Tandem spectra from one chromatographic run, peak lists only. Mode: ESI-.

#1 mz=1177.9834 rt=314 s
strong (>30%): 305.017 387.020 469.027 551.025 633.041 715.025 797.065 984.999
medium (5-30%): 141.015 223.021 470.031 552.032 716.025 738.988 798.026 879.039 902.992 903.021 961.046 1066.997 1149.021 1150.022

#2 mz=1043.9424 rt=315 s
strong (>30%): 387.023 551.033 552.036 633.038 634.039 715.041 716.041
medium (5-30%): 141.017 305.022 388.030 469.030 470.029 797.047 798.051 879.040 880.044
weak (<5%): 223.021 306.024 635.037 717.045 961.052 962.058

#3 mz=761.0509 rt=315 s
strong (>30%): 187.024 269.025 351.029 387.026 433.031 455.016
medium (5-30%): 141.015 223.025 291.010 305.020 373.013 373.054 455.073 469.024 515.038 515.057 537.019 537.068 597.014 619.014
weak (<5%): 105.017 188.024

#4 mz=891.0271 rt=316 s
strong (>30%): 141.020 223.019 305.022 387.026 469.024 738.996 820.997
medium (5-30%): 306.022 388.025 492.992 551.029 574.996 633.045 657.004 821.988
weak (<5%): 59.013 142.021 410.979 470.038 657.987 715.026 740.001

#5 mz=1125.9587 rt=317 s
strong (>30%): 633.034 634.039 715.037 716.037 797.038 798.042 880.052 962.045
medium (5-30%): 305.020 387.026 469.030 470.032 551.029 552.039 879.043 961.034 1044.054
weak (<5%): 141.017 388.030 717.045 799.039 881.048

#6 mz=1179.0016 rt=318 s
strong (>30%): 305.020 387.021 469.027 551.032 633.038 715.037 797.038 879.035 961.034 1043.046
medium (5-30%): 141.015 223.019 388.025 470.035 552.032 634.014 716.041 717.041 798.046 1067.021 1125.057 1149.041

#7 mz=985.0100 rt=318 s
strong (>30%): 656.993 739.000 821.002
medium (5-30%): 410.988 492.985 574.990 903.009
weak (<5%): 657.998 739.993 822.000

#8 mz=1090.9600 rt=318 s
strong (>30%): 739.011 844.969 926.959 1008.958
medium (5-30%): 410.982 492.979 493.001 574.996 656.993 680.971 762.958 820.990 902.980 1090.952
weak (<5%): 141.018 305.020 574.959 633.031 739.989 822.041 927.965 1009.953

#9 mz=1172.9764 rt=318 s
strong (>30%): 926.981 1008.967 1090.966 1172.965
medium (5-30%): 762.934 762.965 844.969 1009.931
weak (<5%): 387.021 469.033 680.986 715.041 797.042 927.965 1091.936 1091.992

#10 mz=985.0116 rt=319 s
strong (>30%): 656.993 738.996 821.002
medium (5-30%): 410.985 492.982 574.990 903.005
weak (<5%): 740.024 822.000 822.033

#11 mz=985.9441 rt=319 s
strong (>30%): 656.993 657.998 738.996 740.001 821.006 822.004
medium (5-30%): 410.988 411.994 492.989 493.991 574.986 576.004 741.006 823.020 904.014
weak (<5%): 141.018 328.980 387.023 577.006 659.011 822.968 903.013

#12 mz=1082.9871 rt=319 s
strong (>30%): 305.017 387.018 469.030 551.029 633.034 656.986 658.009 715.029 739.003 797.050 820.990 822.008 879.039 903.022 961.047 1043.028
medium (5-30%): 141.020 740.008 754.972 836.970 837.010 918.985

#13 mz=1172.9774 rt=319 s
strong (>30%): 926.977 1008.971 1090.970 1172.970
medium (5-30%): 844.969 1009.962
weak (<5%): 305.024 387.018 469.015 551.029 551.049 598.938 633.016 633.045 680.935 738.984 762.950 797.026 927.952 961.012 1008.882 1091.954

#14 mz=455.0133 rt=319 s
strong (>30%): 127.003 141.016
medium (5-30%): 59.014 127.998
weak (<5%): 44.996 45.997 128.036 208.998 223.025

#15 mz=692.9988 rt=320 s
strong (>30%): 246.981 282.980 328.979 364.980
medium (5-30%): 116.972 118.976 141.016 198.974 200.973 201.023 201.035 223.010 280.972 283.020 284.057 305.024 365.034 366.049 410.990 446.974 447.027 448.059

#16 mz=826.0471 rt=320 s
strong (>30%): 141.018 223.023 305.024 334.050 387.028 416.050 417.037 551.032 690.992 794.984
medium (5-30%): 171.026 306.019 335.021 335.047 444.965 469.017 498.061 526.981 602.036 608.985 633.037 794.960

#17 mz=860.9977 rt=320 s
strong (>30%): 305.024 410.993 492.985 532.962 614.989 696.988 778.984
medium (5-30%): 141.018 223.010 223.023 287.994 288.014 387.017 387.037 450.966 452.017 574.989 656.996 739.002 779.003 844.951 844.976

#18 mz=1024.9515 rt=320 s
strong (>30%): 141.013 223.018 305.022 387.020 469.032 551.038 696.977 778.960 778.984 779.015 860.980 942.941 943.014
medium (5-30%): 534.010 551.012 552.048 614.985 633.026 820.984 903.008 927.005 980.919

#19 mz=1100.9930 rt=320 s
strong (>30%): 772.983 855.000 876.977 936.987 958.964 1040.976
medium (5-30%): 526.990 608.985 691.003 712.982 773.089 773.116 794.920 794.972 877.955 959.952 959.992 1018.997 1041.978
weak (<5%): 305.014 362.983 444.977

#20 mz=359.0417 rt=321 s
strong (>30%): 114.057 136.001 195.040

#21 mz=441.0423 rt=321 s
strong (>30%): 59.016 114.056 141.018 195.032 195.044 195.051 196.059 246.994 259.031 277.036 328.982

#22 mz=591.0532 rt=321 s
strong (>30%): 141.018 305.022
medium (5-30%): 223.020 263.008 345.009 387.023 387.037
weak (<5%): 59.013 181.012 246.976 285.055 328.977 345.028

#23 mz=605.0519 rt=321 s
strong (>30%): 141.015 277.039 359.042 410.990
medium (5-30%): 142.014 195.040 195.999 196.056 196.073 223.016 277.064 278.043 278.059 305.012 305.029 328.967 329.982 345.007 360.060 387.017 412.005 441.073

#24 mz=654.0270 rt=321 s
strong (>30%): 408.016
medium (5-30%): 141.025 283.002 326.014 490.025
weak (<5%): 196.054 277.034 283.023 305.019 325.991 359.039 408.998 409.032 410.990 489.982

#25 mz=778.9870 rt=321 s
strong (>30%): 141.018 305.022 370.020 387.020 408.019 410.979 450.978 532.978 614.978 762.957
medium (5-30%): 59.011 59.019 124.000 223.016 326.012 368.964 370.004 379.702 408.001 492.975 570.946 696.999

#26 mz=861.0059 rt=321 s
strong (>30%): 141.018 410.981 532.981 574.996 614.971 696.966
medium (5-30%): 59.012 187.023 223.018 305.014 328.982 387.014 450.963 452.005 533.007 534.020 615.016 615.027 656.989 698.031 734.955 779.003

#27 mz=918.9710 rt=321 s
strong (>30%): 305.019 387.026 469.020 551.028 633.033 715.047
medium (5-30%): 141.015 223.023 410.979 492.979 574.989 590.955 656.989 672.957 738.995 754.967 754.990 797.021 879.030
weak (<5%): 530.079 590.975 613.070

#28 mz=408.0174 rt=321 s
strong (>30%): 283.011 326.024
medium (5-30%): 96.012 96.970 108.046 117.049 135.060 145.034 163.045 222.012 222.046 222.842 225.271 227.013 227.235 228.879 229.047 229.237 261.029 261.048 326.042

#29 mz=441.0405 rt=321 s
strong (>30%): 277.041
medium (5-30%): 59.017 96.969 113.993 114.059 136.001 153.029 154.992 163.052 195.038 196.059 218.060 259.038 261.027 283.004 326.022 328.984

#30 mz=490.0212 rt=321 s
strong (>30%): 283.006 326.007
medium (5-30%): 163.050 261.027 277.050 408.019 408.038
weak (<5%): 96.968 141.013 145.043 195.038 324.985 327.017 409.024

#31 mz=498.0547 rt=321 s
strong (>30%): 88.036 89.022 141.020 170.042 171.030 283.006 326.009 334.037 408.010
medium (5-30%): 59.014 223.018 252.037

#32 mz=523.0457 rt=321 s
strong (>30%): 277.046
medium (5-30%): 59.016 99.002 141.016 141.025 170.050 171.031 195.032 195.044 196.061 217.994 223.014 252.066 259.035 278.036 328.979 330.975 359.034 359.061 410.984 412.989 434.932

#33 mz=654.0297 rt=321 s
strong (>30%): 408.010
medium (5-30%): 284.057 326.014 490.016
weak (<5%): 143.017 202.042 283.004 283.023 284.038 366.057 408.995 409.007 409.032 576.007

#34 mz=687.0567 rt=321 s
strong (>30%): 141.020 277.039 359.047 408.021 441.034
medium (5-30%): 59.016 142.016 223.010 246.978 278.055 284.040 305.012 318.994 326.002 328.974 360.047 360.063 410.987 412.981 412.998 442.041 463.017

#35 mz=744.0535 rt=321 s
strong (>30%): 141.011 170.041 223.018 305.019 334.037 408.019 416.050 498.049
medium (5-30%): 252.048 306.016 325.999 334.014 335.029 335.045 387.017 387.039 408.001 415.005 417.000 417.034 490.013 572.021

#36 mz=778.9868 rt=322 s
strong (>30%): 141.015 223.025 410.990 450.966 532.981 614.964
medium (5-30%): 59.014 170.042 253.024 288.011 305.019 305.026 328.987 368.969 368.991 387.034 492.991 574.989 615.013 696.970 696.996 762.984

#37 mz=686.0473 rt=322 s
strong (>30%): 141.018 410.990 574.999 656.999
medium (5-30%): 59.015 223.020 305.022 328.982 387.031 440.029 492.994 511.996 544.022 658.008
weak (<5%): 359.029 359.053 411.999 441.055 494.002 523.046 575.997 657.976

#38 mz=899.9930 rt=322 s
strong (>30%): 408.016 490.016 572.021 654.028 736.026
medium (5-30%): 655.031 758.024 818.020 818.036
weak (<5%): 141.020 223.018 283.009 305.014 305.029 326.012 387.004 409.010 491.018 571.981 573.040 654.984 737.044

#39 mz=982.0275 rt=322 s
strong (>30%): 654.035 736.030 818.036
medium (5-30%): 305.017 408.013 490.025 572.025 655.038 737.025 757.993 819.045 900.034 900.072
weak (<5%): 141.016 388.019 408.002 469.032 552.051 655.009 680.993 715.014 737.048

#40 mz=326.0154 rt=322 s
strong (>30%): 78.958 145.044 163.054 283.013

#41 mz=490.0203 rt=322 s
strong (>30%): 283.006 326.017
medium (5-30%): 408.019
weak (<5%): 163.050 327.025

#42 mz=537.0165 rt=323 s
strong (>30%): 127.000 141.018
medium (5-30%): 59.012 128.001 209.010 223.016 291.002 305.019 326.009
weak (<5%): 223.029 283.009 408.007

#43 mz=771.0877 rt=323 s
strong (>30%): 127.003 141.015 223.016 305.024 444.076
medium (5-30%): 198.072 209.004 290.997 305.004 361.053 443.049 443.070 525.044 525.089

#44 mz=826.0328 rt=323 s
strong (>30%): 141.016 305.022 305.036 334.050 335.029 387.015 416.048 444.974 469.032 490.022 491.021 498.058 580.047 794.968
medium (5-30%): 170.039 223.020 408.021 417.046 469.014 526.978 551.028 794.948

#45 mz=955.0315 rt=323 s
strong (>30%): 141.018 305.019 463.014 545.015 627.024 649.032 709.022 731.022 791.015
medium (5-30%): 59.011 223.020 299.000 299.017 381.020 387.009 387.034 485.015 544.947 567.035 709.041 791.055 873.037

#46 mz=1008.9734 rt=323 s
strong (>30%): 680.963 762.953 844.972 926.950
medium (5-30%): 598.951 845.969 927.964 1008.970
weak (<5%): 141.020 305.012 387.015 434.944 516.952 681.946 763.954 845.033

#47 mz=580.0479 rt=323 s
strong (>30%): 141.021 170.042 171.022
medium (5-30%): 59.009 88.037 89.022 223.020 252.039 252.048 253.032 305.009 334.047 335.026 355.984 356.008 356.058 416.205 444.976

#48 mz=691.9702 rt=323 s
strong (>30%): 116.973 280.982 305.019 362.983 363.979 444.973 445.964 527.981
medium (5-30%): 141.016 143.019 170.039 171.024 198.069 198.976 223.018 281.974 281.991 282.980 362.964 364.051 364.972 365.031

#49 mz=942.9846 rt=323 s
strong (>30%): 141.020 305.019 614.995 696.988 778.979 861.004
medium (5-30%): 223.024 387.020 410.967 410.987 450.984 469.017 532.971 574.972 614.950 615.975 656.995 680.952 738.971 739.006 739.029 762.972

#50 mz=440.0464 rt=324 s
strong (>30%): 59.017 141.016 151.054 246.987 328.984 410.998
medium (5-30%): 110.982 121.040 133.048 145.039 163.047 181.055 194.032 194.050 201.001 224.995 225.014 255.025 293.055 315.029 329.994 358.042

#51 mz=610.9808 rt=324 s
strong (>30%): 118.971 141.020 200.977 201.025 223.016 282.975 283.027 284.047 386.931 410.990
medium (5-30%): 116.973 176.981 282.954 304.921 304.935 305.014 328.977 364.966 366.038 366.046 386.959 448.046

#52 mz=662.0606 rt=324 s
strong (>30%): 141.013 170.046 171.026 223.014 252.052 305.029 334.055 335.037 362.977 416.053 417.034 548.955
medium (5-30%): 59.016 118.969 253.021 282.978 306.028 334.037 335.019 355.989 387.020 526.971

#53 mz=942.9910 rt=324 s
strong (>30%): 141.015 305.024 614.974 614.999 696.977 778.979 860.988
medium (5-30%): 223.020 387.014 492.991 532.987 574.975 656.988 680.937 697.025 738.968 738.994 762.948 762.987 778.928 820.992 844.942

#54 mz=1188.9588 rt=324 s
strong (>30%): 387.028 926.953 926.992 1008.947 1008.996 1024.934 1024.962 1090.973 1106.913 1106.950 1106.987 1188.956
medium (5-30%): 141.013 305.007 305.026 551.025 614.992 696.999 738.975 778.944 942.936 1008.907

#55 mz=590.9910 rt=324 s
strong (>30%): 141.020 223.022
medium (5-30%): 246.985 263.015 305.029 328.987 345.017
weak (<5%): 59.016 181.019 284.045 285.055 367.061 367.071 387.023 410.981

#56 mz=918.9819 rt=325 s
strong (>30%): 410.984 492.985 574.992 633.026 656.996 738.995 754.967
medium (5-30%): 141.016 223.022 305.026 387.028 469.029 508.958 551.041 575.980 590.954 590.982 672.957 715.043 821.004 836.972 836.997

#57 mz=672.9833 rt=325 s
strong (>30%): 305.021 328.982 410.990
medium (5-30%): 59.014 141.016 147.070 223.022 263.010 345.007 367.055 387.020 427.013 449.061 469.041 492.975
weak (<5%): 99.005 180.998 246.985 284.043 327.012 426.940 426.975

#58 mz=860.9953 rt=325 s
strong (>30%): 410.987 532.978 614.988 696.988
medium (5-30%): 59.016 141.018 223.016 305.024 328.979 328.994 345.007 387.017 434.941 450.972 450.984 492.985 574.999 598.957 615.992 656.963 680.959 778.988

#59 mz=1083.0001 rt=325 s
strong (>30%): 739.006 820.992 836.985 902.991 918.962
medium (5-30%): 305.031 387.031 469.026 551.008 633.033 656.996 715.036 754.994 821.979 844.951 926.966 985.007 985.042 1000.929 1000.978 1001.018 1001.032

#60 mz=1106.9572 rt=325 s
strong (>30%): 141.013 223.018 305.021 387.023 469.020 551.018 551.045 633.030 754.955 844.939 860.943 860.992 926.966 942.967 942.988 943.018 1008.961 1008.987 1009.028 1024.930 1024.984 1106.955

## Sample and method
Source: Homo sapiens
Acquired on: ABI Sciex 6600 TripleTOF
Preparation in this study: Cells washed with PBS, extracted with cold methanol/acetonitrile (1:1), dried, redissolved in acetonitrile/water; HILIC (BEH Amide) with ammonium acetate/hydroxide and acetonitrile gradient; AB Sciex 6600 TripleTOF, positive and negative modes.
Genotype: circLARP2 knockout
Material: Cultured cells
Strain: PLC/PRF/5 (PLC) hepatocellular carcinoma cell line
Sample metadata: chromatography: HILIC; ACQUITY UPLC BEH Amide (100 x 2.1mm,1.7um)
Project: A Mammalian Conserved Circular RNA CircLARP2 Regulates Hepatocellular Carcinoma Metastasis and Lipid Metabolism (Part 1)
